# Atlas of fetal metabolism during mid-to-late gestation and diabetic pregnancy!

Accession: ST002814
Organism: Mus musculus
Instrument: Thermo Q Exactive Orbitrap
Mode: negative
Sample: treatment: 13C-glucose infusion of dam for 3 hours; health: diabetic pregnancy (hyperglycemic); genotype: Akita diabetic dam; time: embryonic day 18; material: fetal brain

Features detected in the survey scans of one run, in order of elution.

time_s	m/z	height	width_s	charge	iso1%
358	236.0041	7.8e4	54	-	-
358	205.0817	4.3e4	28	-	-
358	390.9804	4.3e4	47	-	-
358	171.0764	4.0e4	38	-	-
358	177.0395	3.2e4	32	-	-
358	306.0830	2.9e4	19	-	-
358	191.0377	2.6e4	70	-	-
358	189.0754	2.6e4	79	-	-
358	246.1090	2.6e4	22	-	-
358	138.0215	2.5e4	19	-	-
358	362.9687	2.4e4	31	-	-
358	352.0335	2.2e4	12	-	-
358	115.0517	2.1e4	19	-	-
358	341.0719	2.0e4	19	-	-
358	320.0613	1.9e4	32	-	-
358	343.0629	1.7e4	16	-	-
358	461.9760	1.7e4	12	-	-
358	257.9240	1.6e4	41	-	-
361	154.0860	1.3e5	41	-	-
361	232.0641	1.2e5	35	-	-
361	131.0448	1.2e5	22	-	-
361	88.0390	1.1e5	22	-	-
361	254.0332	9.1e4	22	-	-
361	114.0868	8.7e4	22	-	-
361	242.0403	8.0e4	25	-	-
361	282.0837	7.3e4	25	-	-
361	413.1355	6.8e4	25	-	-
361	114.0672	6.3e4	12	-	-
361	212.0223	6.0e4	22	-	-
361	333.0114	5.5e4	19	-	-
361	114.0232	5.5e4	29	-	-
361	429.1503	5.3e4	47	-	-
361	117.0647	5.2e4	25	-	-
361	218.0215	5.1e4	25	-	-
361	336.8977	5.0e4	41	-	-
361	180.0901	4.0e4	16	-	-
361	586.1776	3.8e4	13	-	-
361	406.9014	3.4e4	25	-	-
361	305.0107	3.1e4	16	-	-
361	361.1243	2.9e4	47	-	-
361	235.9528	2.9e4	28	-	-
361	217.1183	2.7e4	16	-	-
361	253.0307	2.6e4	47	-	-
361	196.0276	2.5e4	22	-	-
361	317.1109	2.4e4	19	-	-
361	240.0539	2.1e4	22	-	-
361	376.0640	2.0e4	16	-	-
361	363.0201	1.9e4	29	-	-
361	308.0123	1.9e4	22	-	-
361	114.0601	1.9e4	13	-	-
361	329.1235	1.8e4	44	-	-
361	244.1183	1.7e4	22	-	-
365	270.0648	1.9e5	22	-	-
365	354.0823	1.5e5	22	1	15
365	226.0382	1.0e5	22	-	-
365	361.1398	9.2e4	16	-	-
365	399.0957	9.0e4	19	-	-
365	405.1034	8.2e4	19	-	-
365	594.2089	8.1e4	16	-	-
365	216.0867	7.9e4	19	-	-
365	182.9957	7.9e4	35	-	-
365	222.0432	6.6e4	22	-	-
365	332.1347	5.0e4	16	-	-
365	371.1085	4.3e4	22	-	-
365	305.0620	3.8e4	16	-	-
365	392.0577	3.5e4	16	-	-
365	145.0605	3.4e4	32	-	-
365	255.0344	3.2e4	19	-	-
365	166.0168	2.9e4	25	-	-
365	312.1193	2.8e4	13	-	-
365	432.0083	2.8e4	13	-	-
365	382.0618	2.7e4	79	-	-
365	311.1149	2.2e4	13	-	-
365	187.0600	2.0e4	139	-	-
365	602.2407	2.0e4	16	-	-
365	401.1555	1.8e4	13	-	-
365	201.0869	1.7e4	22	-	-
365	421.0769	1.7e4	13	-	-
365	414.0702	1.6e4	12	-	-
368	252.1083	1.1e5	19	-	-
368	141.0656	1.1e5	22	-	-
368	229.0473	7.2e4	22	-	-
368	135.0111	7.0e4	10	-	-
368	159.0762	6.2e4	25	-	-
368	180.0394	5.1e4	19	-	-
368	544.2266	4.7e4	16	-	-
368	163.0388	3.7e4	22	-	-
368	378.1035	3.0e4	25	-	-
368	144.0653	2.6e4	60	-	-
368	236.0233	2.4e4	22	-	-
368	180.0723	2.3e4	19	-	-
368	411.0887	1.9e4	16	-	-
368	277.0856	1.8e4	16	-	-
368	315.9839	1.7e4	13	-	-
368	241.0935	1.6e4	13	-	-
368	154.0610	1.5e4	35	-	-
368	243.0866	1.5e4	35	-	-
371	132.0289	1.7e5	22	-	-
371	348.0862	1.6e5	19	1	15
371	308.9945	1.3e5	32	-	-
